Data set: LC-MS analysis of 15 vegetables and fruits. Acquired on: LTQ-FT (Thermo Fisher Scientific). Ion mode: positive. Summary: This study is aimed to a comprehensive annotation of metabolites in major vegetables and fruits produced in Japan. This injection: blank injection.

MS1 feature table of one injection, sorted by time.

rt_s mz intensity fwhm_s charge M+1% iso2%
302 502.178 1.2e4 6 - - -
302 1104.754 1.2e4 6 - - -
302 745.538 1.2e4 6 - - -
302 1380.922 1.2e4 6 - - -
302 1125.866 1.1e4 6 - - -
302 409.179 1.1e4 6 - - -
302 519.210 1.0e4 6 - - -
302 563.832 1.0e4 6 - - -
302 789.123 1.0e4 6 - - -
302 502.169 1.0e4 16 - - -
302 380.960 9.9e3 6 - - -
302 749.420 9.8e3 6 - - -
302 840.141 9.6e3 6 - - -
302 441.917 9.3e3 13 - - -
302 845.074 9.0e3 6 - - -
302 517.716 8.9e3 6 - - -
302 750.985 8.9e3 6 - - -
302 611.603 8.6e3 6 - - -
302 849.822 8.5e3 6 - - -
302 841.123 8.5e3 6 - - -
304 649.871 1.4e4 9 - - -
304 846.068 1.4e4 9 - - -
304 562.950 1.2e4 9 - - -
304 480.343 9.9e3 16 - - -
304 526.099 9.3e3 11 - - -
304 613.780 9.1e3 13 - - -
304 581.477 8.7e3 13 - - -
330 324.207 1.2e4 42 - - -
330 391.284 9.0e3 160 1 35 -
451 324.207 1.2e4 57 1 25 -
521 436.342 8.4e3 290 - - -
619 324.207 1.3e4 215 1 20 -
631 413.266 9.9e3 27 1 26 -
856 436.342 9.3e3 1611 - - -
1154 324.207 1.4e4 410 1 21 -
1215 324.207 1.4e4 266 - - -
1511 324.207 1.2e4 193 1 23 -
1806 324.207 1.2e4 137 - - -
1858 324.207 1.2e4 40 1 22 -
1898 324.207 1.1e4 10 - - -
1961 324.207 1.1e4 73 - - -
2064 324.207 1.2e4 110 - - -
2111 391.284 1.0e4 627 - - -
2126 324.207 1.2e4 70 1 25 -
2184 324.207 1.2e4 74 - - -
2243 324.207 1.1e4 92 1 21 -
2393 324.207 1.2e4 73 - - -
2474 520.332 8.8e3 15 1 21 -
2508 324.207 1.3e4 134 - - -
2530 564.359 1.0e4 14 1 33 -
2532 447.128 9.4e3 14 1 26 -
2537 324.207 1.1e4 26 1 22 -
2578 608.385 1.0e4 14 1 29 -
2595 324.207 1.2e4 53 - - -
2621 652.411 8.4e3 14 1 29 -
2641 324.207 1.1e4 22 - - -
2677 324.207 1.2e4 54 1 22 -
2721 324.207 1.1e4 14 1 23 -
2728 324.207 1.1e4 17 - - -
2757 324.207 1.2e4 69 1 24 -
2888 324.207 1.2e4 69 1 20 -
2990 324.207 1.2e4 59 - - -
3009 391.284 1.3e4 1998 1 28 -
3021 324.207 1.2e4 38 1 23 -
3047 324.207 1.3e4 56 - - -
3288 324.207 1.1e4 56 - - -
3386 324.207 1.2e4 35 - - -
3411 324.207 1.1e4 49 1 18 -
3476 324.207 1.1e4 32 - - -
3492 324.207 1.1e4 16 - - -
3524 324.207 1.0e4 32 - - -
3569 324.207 1.1e4 45 - - -
3581 324.207 1.2e4 32 1 23 -
3615 324.207 1.1e4 23 1 21 -
3664 324.207 1.0e4 18 1 28 -
3685 324.207 1.1e4 39 - - -
3761 324.207 1.1e4 46 - - -
3763 244.189 8.6e3 14 1 14 -
3768 244.191 1.9e4 16 1 14 -
3768 244.190 1.0e4 23 1 25 -
3791 324.207 1.1e4 41 1 26 -
3864 324.207 1.0e4 16 - - -
3908 343.266 9.0e3 48 1 19 -
3910 324.207 1.1e4 39 1 22 -
3936 324.207 9.9e3 25 - - -
3956 341.250 9.0e3 90 1 22 -
3956 324.207 8.7e3 12 1 29 -
3962 343.266 8.8e3 67 - - -
3968 324.207 1.1e4 14 - - -
3996 341.250 9.4e3 48 - - -
4019 341.250 9.1e3 11 - - -
4021 324.207 1.1e4 80 - - -
4049 341.250 1.1e4 37 1 22 -
4065 324.207 1.1e4 39 - - -
4081 327.271 8.3e3 39 1 27 -
4094 327.271 9.0e3 14 1 24 -
4103 324.207 1.0e4 21 - - -
4133 324.207 1.0e4 30 1 23 -
4133 327.271 9.6e3 16 - - -
4140 327.271 9.7e3 64 1 20 -
